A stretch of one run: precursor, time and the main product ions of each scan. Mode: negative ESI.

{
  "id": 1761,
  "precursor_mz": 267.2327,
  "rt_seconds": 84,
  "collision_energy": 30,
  "masses": [209.338, 267.234],
  "heights": [0.05, 1.00]
}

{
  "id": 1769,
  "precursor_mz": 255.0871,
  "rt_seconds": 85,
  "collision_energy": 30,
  "masses": [59.014],
  "heights": [1.00]
}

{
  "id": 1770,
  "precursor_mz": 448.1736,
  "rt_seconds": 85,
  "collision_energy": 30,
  "masses": [61.988, 126.840, 143.043, 225.008, 226.008, 282.227],
  "heights": [1.00, 0.07, 0.06, 0.18, 0.13, 0.07]
}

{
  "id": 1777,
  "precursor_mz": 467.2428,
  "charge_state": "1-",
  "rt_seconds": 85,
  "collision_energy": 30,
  "masses": [59.014, 61.988, 75.033, 91.524, 92.474, 218.465],
  "heights": [1.00, 0.25, 0.13, 0.13, 0.15, 0.14]
}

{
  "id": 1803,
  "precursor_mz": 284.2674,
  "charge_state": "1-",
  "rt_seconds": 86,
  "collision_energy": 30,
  "masses": [59.014, 130.149, 229.182, 284.267],
  "heights": [0.09, 0.10, 0.10, 1.00]
}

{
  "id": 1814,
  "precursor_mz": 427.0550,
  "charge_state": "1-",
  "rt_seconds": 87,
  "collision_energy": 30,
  "masses": [59.014, 68.995, 75.072, 231.195, 273.110, 317.319, 367.090, 427.055],
  "heights": [0.86, 0.32, 0.36, 0.37, 0.28, 0.33, 0.87, 1.00]
}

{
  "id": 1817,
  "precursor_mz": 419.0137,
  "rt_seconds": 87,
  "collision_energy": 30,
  "masses": [59.014, 61.988, 113.062, 136.998, 358.996, 374.428],
  "heights": [1.00, 0.46, 0.32, 0.28, 0.57, 0.27]
}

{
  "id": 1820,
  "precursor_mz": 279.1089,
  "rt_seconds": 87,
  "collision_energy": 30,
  "masses": [55.198, 65.626, 85.393, 135.440, 208.147],
  "heights": [0.92, 1.00, 0.96, 0.92, 0.92]
}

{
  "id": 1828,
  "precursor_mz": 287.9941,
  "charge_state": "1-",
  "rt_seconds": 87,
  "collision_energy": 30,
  "masses": [59.014, 106.095, 203.973, 227.975],
  "heights": [1.00, 0.07, 0.14, 0.13]
}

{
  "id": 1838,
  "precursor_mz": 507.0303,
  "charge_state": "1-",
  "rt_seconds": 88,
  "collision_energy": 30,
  "masses": [61.988, 131.086, 281.247, 284.974],
  "heights": [0.14, 0.08, 0.10, 1.00]
}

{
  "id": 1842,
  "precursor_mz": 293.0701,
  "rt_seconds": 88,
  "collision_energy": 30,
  "masses": [59.014, 114.084, 163.005, 193.161, 199.991, 233.104, 251.926, 293.073],
  "heights": [1.00, 0.08, 0.11, 0.10, 0.08, 0.92, 0.10, 0.43]
}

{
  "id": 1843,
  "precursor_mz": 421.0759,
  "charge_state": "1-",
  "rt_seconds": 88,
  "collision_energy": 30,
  "masses": [87.009, 104.119, 113.061, 121.030, 278.081, 367.088],
  "heights": [0.45, 0.52, 0.69, 0.81, 0.49, 1.00]
}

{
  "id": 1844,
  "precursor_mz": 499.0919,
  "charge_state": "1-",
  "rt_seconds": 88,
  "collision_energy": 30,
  "masses": [59.014, 61.988, 68.996, 78.072, 97.065, 112.986],
  "heights": [0.28, 0.30, 0.33, 0.19, 0.17, 1.00]
}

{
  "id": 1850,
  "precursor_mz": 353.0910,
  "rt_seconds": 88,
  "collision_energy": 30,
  "masses": [59.014, 204.093, 263.074, 293.067],
  "heights": [1.00, 0.12, 0.11, 0.28]
}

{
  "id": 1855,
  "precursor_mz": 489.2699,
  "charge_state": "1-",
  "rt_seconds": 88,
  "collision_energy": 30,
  "masses": [59.014, 70.496, 147.692, 171.440, 230.410, 320.739, 489.273],
  "heights": [1.00, 0.42, 0.47, 0.54, 0.55, 0.49, 0.63]
}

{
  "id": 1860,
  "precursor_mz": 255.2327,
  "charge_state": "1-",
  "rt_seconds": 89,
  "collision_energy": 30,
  "masses": [87.008, 255.232],
  "heights": [0.02, 1.00]
}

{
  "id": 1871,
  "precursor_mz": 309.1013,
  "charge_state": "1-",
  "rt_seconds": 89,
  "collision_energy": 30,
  "masses": [81.077, 150.989, 219.051, 291.091],
  "heights": [0.46, 1.00, 0.44, 0.59]
}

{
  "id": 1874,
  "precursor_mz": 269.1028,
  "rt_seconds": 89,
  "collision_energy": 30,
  "masses": [161.067],
  "heights": [1.00]
}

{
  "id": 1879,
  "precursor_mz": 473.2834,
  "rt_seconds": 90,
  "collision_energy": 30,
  "masses": [59.014, 87.009, 473.283],
  "heights": [1.00, 0.07, 0.40]
}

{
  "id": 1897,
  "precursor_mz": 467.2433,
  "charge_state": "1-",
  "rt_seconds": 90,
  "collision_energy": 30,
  "masses": [59.014, 59.444, 61.988, 67.499, 73.121, 87.009, 88.176],
  "heights": [1.00, 0.12, 0.14, 0.13, 0.11, 0.13, 0.11]
}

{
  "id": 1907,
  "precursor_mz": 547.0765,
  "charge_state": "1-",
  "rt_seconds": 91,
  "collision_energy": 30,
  "masses": [59.014, 87.008, 178.564, 343.151],
  "heights": [1.00, 0.29, 0.27, 0.29]
}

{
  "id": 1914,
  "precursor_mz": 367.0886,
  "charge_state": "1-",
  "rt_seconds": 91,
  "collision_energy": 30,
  "masses": [61.988, 96.810, 116.279],
  "heights": [1.00, 0.82, 0.89]
}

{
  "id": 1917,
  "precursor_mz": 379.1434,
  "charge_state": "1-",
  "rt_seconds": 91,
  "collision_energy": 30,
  "masses": [59.014, 97.067, 113.060, 361.133],
  "heights": [0.13, 0.08, 0.07, 1.00]
}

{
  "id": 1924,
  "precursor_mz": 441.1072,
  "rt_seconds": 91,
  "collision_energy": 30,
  "masses": [59.014, 102.113, 255.173, 363.132, 425.074],
  "heights": [0.86, 0.23, 0.24, 0.32, 1.00]
}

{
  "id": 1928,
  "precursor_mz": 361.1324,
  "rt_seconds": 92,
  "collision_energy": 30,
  "masses": [59.014, 113.061, 159.821, 289.299, 361.133],
  "heights": [0.24, 0.03, 0.03, 0.03, 1.00]
}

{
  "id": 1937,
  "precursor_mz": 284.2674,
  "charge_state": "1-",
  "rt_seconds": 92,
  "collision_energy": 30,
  "masses": [59.014, 79.106, 145.036, 152.891, 284.268],
  "heights": [0.13, 0.10, 0.08, 0.11, 1.00]
}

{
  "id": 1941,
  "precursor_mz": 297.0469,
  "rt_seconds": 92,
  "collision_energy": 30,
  "masses": [65.918, 121.028, 297.051],
  "heights": [0.48, 0.61, 1.00]
}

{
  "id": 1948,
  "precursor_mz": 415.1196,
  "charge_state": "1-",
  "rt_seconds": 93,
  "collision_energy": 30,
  "masses": [52.034, 59.014, 112.031, 235.109, 401.790],
  "heights": [0.21, 1.00, 0.22, 0.19, 0.24]
}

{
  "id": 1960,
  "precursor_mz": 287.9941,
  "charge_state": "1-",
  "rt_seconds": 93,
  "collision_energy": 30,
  "masses": [59.014, 146.833, 203.974, 227.974],
  "heights": [1.00, 0.06, 0.07, 0.08]
}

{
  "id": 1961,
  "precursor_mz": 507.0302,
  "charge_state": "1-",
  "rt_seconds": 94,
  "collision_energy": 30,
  "masses": [61.988, 91.901, 281.248, 284.974],
  "heights": [0.11, 0.05, 0.11, 1.00]
}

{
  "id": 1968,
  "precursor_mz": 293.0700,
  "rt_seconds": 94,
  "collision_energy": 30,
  "masses": [59.014, 60.904, 193.157, 233.103, 293.073],
  "heights": [0.40, 0.13, 0.15, 0.40, 1.00]
}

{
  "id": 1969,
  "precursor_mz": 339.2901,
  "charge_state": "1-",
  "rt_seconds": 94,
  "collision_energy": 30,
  "masses": [52.827, 73.427, 77.079, 87.687, 123.175, 142.590, 241.721, 312.609, 339.293],
  "heights": [0.16, 0.13, 0.13, 0.14, 0.16, 0.14, 0.14, 0.16, 1.00]
}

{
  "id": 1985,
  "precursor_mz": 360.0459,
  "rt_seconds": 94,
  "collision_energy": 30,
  "masses": [59.014, 110.915, 203.085, 270.303],
  "heights": [1.00, 0.34, 0.26, 0.28]
}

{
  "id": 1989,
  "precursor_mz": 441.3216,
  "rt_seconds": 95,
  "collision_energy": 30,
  "masses": [59.014, 61.988, 99.132, 227.819, 357.015, 363.134, 425.077],
  "heights": [0.35, 0.71, 0.11, 0.10, 0.21, 0.23, 1.00]
}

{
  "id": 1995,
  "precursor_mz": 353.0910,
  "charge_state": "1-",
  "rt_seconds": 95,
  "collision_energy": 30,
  "masses": [58.417, 59.014, 68.457, 258.459, 293.071],
  "heights": [0.05, 1.00, 0.04, 0.04, 0.38]
}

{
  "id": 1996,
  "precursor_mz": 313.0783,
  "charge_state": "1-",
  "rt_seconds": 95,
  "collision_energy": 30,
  "masses": [59.014, 74.991, 91.022, 297.048],
  "heights": [0.09, 0.06, 1.00, 0.05]
}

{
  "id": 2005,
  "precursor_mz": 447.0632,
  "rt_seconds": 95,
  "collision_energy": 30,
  "masses": [59.014, 97.066, 225.008, 429.055],
  "heights": [0.62, 0.21, 1.00, 0.24]
}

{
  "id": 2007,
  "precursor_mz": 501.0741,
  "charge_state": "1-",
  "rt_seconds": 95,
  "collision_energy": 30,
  "masses": [59.014, 61.988, 112.984, 121.029, 155.073, 284.976, 353.037, 355.109, 390.665, 501.076],
  "heights": [0.41, 0.35, 0.22, 0.30, 0.23, 0.46, 0.59, 0.22, 0.22, 1.00]
}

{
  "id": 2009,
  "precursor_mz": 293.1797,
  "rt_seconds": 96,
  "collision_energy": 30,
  "masses": [59.014, 193.161, 233.105, 271.085, 275.724, 293.180],
  "heights": [0.81, 0.24, 0.54, 0.23, 0.19, 1.00]
}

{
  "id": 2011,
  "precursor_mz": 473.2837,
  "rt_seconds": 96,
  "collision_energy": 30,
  "masses": [59.014, 69.046, 86.000, 235.751, 473.283],
  "heights": [0.78, 0.07, 0.06, 0.05, 1.00]
}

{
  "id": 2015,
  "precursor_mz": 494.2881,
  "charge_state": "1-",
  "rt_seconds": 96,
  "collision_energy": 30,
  "masses": [61.988, 112.986, 297.243, 302.732],
  "heights": [0.79, 0.73, 1.00, 0.21]
}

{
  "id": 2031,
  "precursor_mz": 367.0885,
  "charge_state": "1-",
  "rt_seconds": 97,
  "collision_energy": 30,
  "masses": [184.061, 234.983, 326.890, 351.058, 367.089],
  "heights": [0.07, 0.08, 0.07, 0.17, 1.00]
}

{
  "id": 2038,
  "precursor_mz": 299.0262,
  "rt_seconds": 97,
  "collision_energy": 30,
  "masses": [59.014, 110.850, 217.003, 238.284, 282.994, 299.029],
  "heights": [0.37, 0.12, 1.00, 0.16, 0.18, 0.39]
}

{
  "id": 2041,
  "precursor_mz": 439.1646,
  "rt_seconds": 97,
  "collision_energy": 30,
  "masses": [53.946, 59.013, 63.932, 77.110, 361.133, 421.102],
  "heights": [0.06, 0.07, 0.07, 0.07, 1.00, 0.12]
}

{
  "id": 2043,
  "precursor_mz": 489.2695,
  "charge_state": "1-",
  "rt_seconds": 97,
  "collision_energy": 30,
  "masses": [59.014, 80.965, 106.033, 113.060, 309.030, 388.403, 438.970],
  "heights": [1.00, 0.38, 0.41, 0.51, 0.37, 0.34, 0.34]
}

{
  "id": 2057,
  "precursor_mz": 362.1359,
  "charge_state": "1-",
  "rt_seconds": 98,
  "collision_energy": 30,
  "masses": [50.349, 61.988, 79.729, 82.771, 95.685, 100.482, 100.524, 191.515, 212.489, 362.135],
  "heights": [0.07, 0.11, 0.07, 0.07, 0.08, 0.07, 0.08, 0.08, 0.07, 1.00]
}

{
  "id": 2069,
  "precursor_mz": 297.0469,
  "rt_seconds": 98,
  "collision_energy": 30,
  "masses": [129.121, 215.094, 243.750, 272.711, 297.050],
  "heights": [0.33, 0.36, 0.32, 0.32, 1.00]
}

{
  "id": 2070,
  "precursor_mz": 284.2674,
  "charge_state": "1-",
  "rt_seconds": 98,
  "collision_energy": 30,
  "masses": [54.895, 59.014, 133.085, 284.268],
  "heights": [0.10, 0.20, 0.10, 1.00]
}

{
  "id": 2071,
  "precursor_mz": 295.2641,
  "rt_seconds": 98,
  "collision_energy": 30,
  "masses": [59.014, 295.265],
  "heights": [0.14, 1.00]
}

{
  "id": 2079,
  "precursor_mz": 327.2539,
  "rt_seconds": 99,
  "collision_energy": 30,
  "masses": [59.014, 165.723, 310.590, 327.256],
  "heights": [0.92, 0.39, 0.39, 1.00]
}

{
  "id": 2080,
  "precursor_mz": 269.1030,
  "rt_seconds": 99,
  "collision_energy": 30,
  "masses": [62.963],
  "heights": [1.00]
}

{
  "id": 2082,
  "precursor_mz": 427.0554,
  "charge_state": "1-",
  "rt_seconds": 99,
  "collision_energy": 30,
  "masses": [59.014, 74.723, 90.337, 167.439, 367.092, 427.055],
  "heights": [0.24, 0.19, 0.18, 0.19, 0.26, 1.00]
}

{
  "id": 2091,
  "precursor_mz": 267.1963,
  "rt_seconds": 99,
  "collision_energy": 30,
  "masses": [240.820, 267.198],
  "heights": [0.54, 1.00]
}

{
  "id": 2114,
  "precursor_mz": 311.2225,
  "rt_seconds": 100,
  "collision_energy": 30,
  "masses": [59.014, 165.182, 193.810, 311.221],
  "heights": [0.68, 0.65, 0.51, 1.00]
}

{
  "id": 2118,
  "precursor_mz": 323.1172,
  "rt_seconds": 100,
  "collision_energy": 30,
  "masses": [134.955, 141.002, 150.988, 274.205],
  "heights": [0.17, 0.18, 1.00, 0.20]
}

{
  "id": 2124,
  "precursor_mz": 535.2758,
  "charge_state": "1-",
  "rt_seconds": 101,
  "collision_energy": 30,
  "masses": [59.014, 61.989, 66.754, 102.677, 138.597, 161.814],
  "heights": [1.00, 0.88, 0.56, 0.60, 0.64, 0.60]
}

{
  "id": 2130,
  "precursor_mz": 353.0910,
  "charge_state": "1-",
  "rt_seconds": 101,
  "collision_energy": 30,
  "masses": [59.014, 293.070],
  "heights": [1.00, 0.41]
}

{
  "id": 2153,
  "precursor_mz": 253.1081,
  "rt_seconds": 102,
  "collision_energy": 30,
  "masses": [101.932, 171.138, 209.155],
  "heights": [0.22, 1.00, 0.78]
}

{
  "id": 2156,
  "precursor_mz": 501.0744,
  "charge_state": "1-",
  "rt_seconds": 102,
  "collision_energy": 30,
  "masses": [59.014, 184.844, 266.012, 284.975, 353.037, 501.076],
  "heights": [0.64, 0.25, 0.24, 0.59, 0.48, 1.00]
}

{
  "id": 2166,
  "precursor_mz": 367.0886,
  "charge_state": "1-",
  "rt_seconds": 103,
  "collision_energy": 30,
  "masses": [59.014, 351.057, 367.088],
  "heights": [0.11, 0.12, 1.00]
}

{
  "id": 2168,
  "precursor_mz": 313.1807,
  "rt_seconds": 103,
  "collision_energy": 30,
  "masses": [51.021, 59.014, 91.022, 313.181],
  "heights": [0.10, 0.46, 0.48, 1.00]
}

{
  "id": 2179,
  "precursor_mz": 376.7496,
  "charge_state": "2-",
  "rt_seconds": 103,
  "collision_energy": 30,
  "masses": [121.030, 165.961, 376.751, 733.253],
  "heights": [0.23, 0.19, 1.00, 0.21]
}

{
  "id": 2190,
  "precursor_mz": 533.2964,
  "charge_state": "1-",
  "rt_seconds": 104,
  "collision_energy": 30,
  "masses": [59.014, 61.002, 61.989, 75.093, 87.009, 111.985, 162.073, 391.042, 461.818, 500.369],
  "heights": [0.90, 0.84, 1.00, 0.74, 0.98, 0.73, 0.72, 0.86, 0.75, 0.89]
}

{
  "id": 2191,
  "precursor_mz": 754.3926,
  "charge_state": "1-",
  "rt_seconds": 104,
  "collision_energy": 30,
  "masses": [101.959, 109.066, 153.057, 238.748, 301.218],
  "heights": [0.36, 0.81, 0.39, 0.34, 1.00]
}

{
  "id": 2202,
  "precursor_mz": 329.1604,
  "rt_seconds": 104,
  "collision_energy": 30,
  "masses": [59.014, 99.967, 120.081, 143.071, 329.164],
  "heights": [1.00, 0.25, 0.22, 0.41, 0.57]
}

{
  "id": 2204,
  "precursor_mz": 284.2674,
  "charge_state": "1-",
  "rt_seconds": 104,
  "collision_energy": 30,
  "masses": [57.999, 59.014, 62.932, 284.267],
  "heights": [0.10, 0.12, 0.10, 1.00]
}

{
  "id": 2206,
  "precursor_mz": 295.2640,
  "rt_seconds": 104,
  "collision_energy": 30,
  "masses": [69.072, 295.265],
  "heights": [0.13, 1.00]
}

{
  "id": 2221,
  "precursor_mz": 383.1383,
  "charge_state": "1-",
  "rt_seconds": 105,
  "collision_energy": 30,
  "masses": [59.014, 68.974, 150.989, 202.185, 269.208, 284.870, 323.120],
  "heights": [0.23, 0.08, 1.00, 0.09, 0.09, 0.09, 0.43]
}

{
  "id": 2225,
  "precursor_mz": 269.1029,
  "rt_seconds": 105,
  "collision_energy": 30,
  "masses": [229.098],
  "heights": [1.00]
}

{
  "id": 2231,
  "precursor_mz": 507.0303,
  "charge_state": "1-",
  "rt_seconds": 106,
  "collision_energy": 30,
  "masses": [61.988, 281.247, 284.975, 285.014, 285.974],
  "heights": [0.10, 0.15, 1.00, 0.04, 0.06]
}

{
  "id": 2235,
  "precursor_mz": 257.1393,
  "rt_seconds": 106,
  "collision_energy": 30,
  "masses": [57.034, 87.009, 97.066, 153.092, 184.840, 257.141],
  "heights": [0.48, 0.31, 0.25, 0.42, 0.26, 1.00]
}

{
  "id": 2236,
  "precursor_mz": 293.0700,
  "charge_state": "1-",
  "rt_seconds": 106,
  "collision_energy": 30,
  "masses": [59.014, 97.961, 104.862, 115.103, 150.028, 253.954, 293.071],
  "heights": [0.90, 0.37, 0.31, 0.33, 0.32, 0.32, 1.00]
}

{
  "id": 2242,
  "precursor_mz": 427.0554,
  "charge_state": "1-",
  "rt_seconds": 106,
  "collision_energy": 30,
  "masses": [59.014, 74.086, 80.952, 133.053, 427.057],
  "heights": [0.39, 0.21, 0.18, 0.21, 1.00]
}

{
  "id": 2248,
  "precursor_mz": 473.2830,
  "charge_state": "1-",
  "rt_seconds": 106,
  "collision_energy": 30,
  "masses": [52.333, 59.014, 80.120, 81.102, 81.947, 183.376],
  "heights": [0.19, 1.00, 0.18, 0.18, 0.17, 0.19]
}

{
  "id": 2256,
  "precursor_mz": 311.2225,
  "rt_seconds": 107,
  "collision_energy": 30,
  "masses": [86.603, 311.223],
  "heights": [0.26, 1.00]
}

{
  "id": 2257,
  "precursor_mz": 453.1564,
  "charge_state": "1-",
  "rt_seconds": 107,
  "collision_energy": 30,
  "masses": [59.014, 453.155],
  "heights": [0.23, 1.00]
}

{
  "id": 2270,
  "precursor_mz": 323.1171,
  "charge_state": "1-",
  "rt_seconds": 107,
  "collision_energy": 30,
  "masses": [150.989, 323.115],
  "heights": [1.00, 0.06]
}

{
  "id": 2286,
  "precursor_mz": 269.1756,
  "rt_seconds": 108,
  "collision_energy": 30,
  "masses": [225.222, 269.177],
  "heights": [0.78, 1.00]
}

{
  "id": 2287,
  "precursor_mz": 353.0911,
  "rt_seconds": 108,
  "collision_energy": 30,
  "masses": [59.014, 151.927, 334.322, 344.333],
  "heights": [1.00, 0.48, 0.50, 0.50]
}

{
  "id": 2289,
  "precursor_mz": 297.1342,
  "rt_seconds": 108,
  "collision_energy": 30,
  "masses": [147.990],
  "heights": [1.00]
}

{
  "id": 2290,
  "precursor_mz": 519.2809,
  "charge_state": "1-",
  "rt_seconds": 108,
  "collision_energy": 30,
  "masses": [57.034, 59.014, 80.020, 315.246, 358.800, 442.439],
  "heights": [0.69, 1.00, 0.61, 0.57, 0.60, 0.57]
}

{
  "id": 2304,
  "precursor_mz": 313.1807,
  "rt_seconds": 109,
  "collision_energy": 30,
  "masses": [59.014, 87.009, 91.022, 313.181],
  "heights": [1.00, 0.16, 0.20, 0.55]
}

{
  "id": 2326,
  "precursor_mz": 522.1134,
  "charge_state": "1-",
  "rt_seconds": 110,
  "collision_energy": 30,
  "masses": [61.988, 101.609, 172.202],
  "heights": [1.00, 0.15, 0.15]
}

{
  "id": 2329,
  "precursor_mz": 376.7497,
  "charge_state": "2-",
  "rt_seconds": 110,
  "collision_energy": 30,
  "masses": [111.826, 136.504, 360.014, 376.750, 396.304],
  "heights": [0.48, 0.55, 0.61, 1.00, 0.55]
}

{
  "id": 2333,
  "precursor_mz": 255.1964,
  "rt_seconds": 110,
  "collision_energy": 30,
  "masses": [211.130, 255.196],
  "heights": [0.06, 1.00]
}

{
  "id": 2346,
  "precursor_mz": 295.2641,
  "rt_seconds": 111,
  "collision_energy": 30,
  "masses": [61.069, 295.266],
  "heights": [0.12, 1.00]
}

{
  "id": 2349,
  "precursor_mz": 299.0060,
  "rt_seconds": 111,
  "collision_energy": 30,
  "masses": [59.014, 87.009, 217.003, 273.024],
  "heights": [0.37, 0.24, 1.00, 0.14]
}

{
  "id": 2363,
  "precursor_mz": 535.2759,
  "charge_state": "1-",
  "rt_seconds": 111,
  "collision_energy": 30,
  "masses": [59.014, 61.989, 87.009, 177.950],
  "heights": [0.56, 1.00, 0.62, 0.48]
}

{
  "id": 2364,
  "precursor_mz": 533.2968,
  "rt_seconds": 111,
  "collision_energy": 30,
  "masses": [59.014, 115.948, 216.931, 317.689],
  "heights": [1.00, 0.81, 0.67, 0.77]
}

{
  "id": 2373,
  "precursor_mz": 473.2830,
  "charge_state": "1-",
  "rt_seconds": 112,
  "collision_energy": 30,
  "masses": [59.014, 62.027, 251.026, 277.218, 473.283],
  "heights": [0.30, 0.04, 0.04, 0.06, 1.00]
}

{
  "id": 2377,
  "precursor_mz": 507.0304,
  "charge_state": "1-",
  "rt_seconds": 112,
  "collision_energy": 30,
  "masses": [59.014, 61.988, 63.943, 101.026, 112.015, 281.249, 282.250, 284.974, 488.805],
  "heights": [0.08, 0.13, 0.05, 0.05, 0.05, 0.19, 0.07, 1.00, 0.06]
}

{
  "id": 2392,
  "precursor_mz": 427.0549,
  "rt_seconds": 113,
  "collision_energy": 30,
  "masses": [59.014, 112.987, 257.059, 277.826, 314.309, 323.054, 374.749, 427.057],
  "heights": [0.22, 0.11, 0.09, 0.10, 0.11, 0.11, 0.09, 1.00]
}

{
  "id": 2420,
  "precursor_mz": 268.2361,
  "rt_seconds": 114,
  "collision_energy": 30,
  "masses": [56.403, 97.904, 102.359, 166.708, 186.988, 191.584, 262.405, 268.237],
  "heights": [0.25, 0.30, 0.24, 0.27, 0.25, 0.27, 0.28, 1.00]
}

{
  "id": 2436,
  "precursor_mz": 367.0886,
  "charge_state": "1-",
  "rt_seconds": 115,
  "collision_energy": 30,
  "masses": [59.014, 145.944, 298.856, 367.089],
  "heights": [0.07, 0.08, 0.07, 1.00]
}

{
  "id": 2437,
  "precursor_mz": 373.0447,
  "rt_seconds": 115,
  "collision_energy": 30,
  "masses": [59.014, 101.004, 154.040, 225.007, 357.012],
  "heights": [0.62, 0.10, 0.10, 0.32, 1.00]
}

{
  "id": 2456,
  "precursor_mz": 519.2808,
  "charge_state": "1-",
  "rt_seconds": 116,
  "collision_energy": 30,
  "masses": [59.014, 61.988, 97.066, 113.061, 158.929, 219.258, 227.274, 501.067],
  "heights": [1.00, 0.83, 0.77, 0.68, 0.48, 0.50, 0.59, 0.71]
}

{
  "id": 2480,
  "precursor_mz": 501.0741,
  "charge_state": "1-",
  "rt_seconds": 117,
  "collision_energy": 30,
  "masses": [59.014, 61.988, 115.124, 153.128, 163.034, 284.975, 353.037, 425.075, 501.076],
  "heights": [0.39, 0.40, 0.17, 0.19, 0.40, 0.64, 0.59, 0.25, 1.00]
}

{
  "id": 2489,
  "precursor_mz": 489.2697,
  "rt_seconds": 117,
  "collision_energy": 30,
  "masses": [59.014, 82.111, 87.009, 283.110, 300.682, 489.274],
  "heights": [0.72, 0.56, 0.73, 1.00, 0.51, 0.73]
}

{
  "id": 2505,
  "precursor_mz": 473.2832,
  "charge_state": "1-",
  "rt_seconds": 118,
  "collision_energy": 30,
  "masses": [59.014, 80.942, 87.009, 277.218, 473.282],
  "heights": [0.22, 0.03, 0.04, 0.08, 1.00]
}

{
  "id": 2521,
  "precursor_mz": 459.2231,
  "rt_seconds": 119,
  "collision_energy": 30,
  "masses": [58.930, 59.014, 112.986, 163.887, 216.044],
  "heights": [0.36, 1.00, 0.45, 0.45, 0.41]
}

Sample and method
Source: Caenorhabditis elegans
Mass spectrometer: Thermo Orbitrap ID-X Tribrid
Medium: NGM plates with OP50, 51 mM NaCl
Material: whole worms (day 1 adults)
Method: negative mode lipidomics, C18
Time: day 1 adult
Genotype: osm-8(dr170) mutant
Run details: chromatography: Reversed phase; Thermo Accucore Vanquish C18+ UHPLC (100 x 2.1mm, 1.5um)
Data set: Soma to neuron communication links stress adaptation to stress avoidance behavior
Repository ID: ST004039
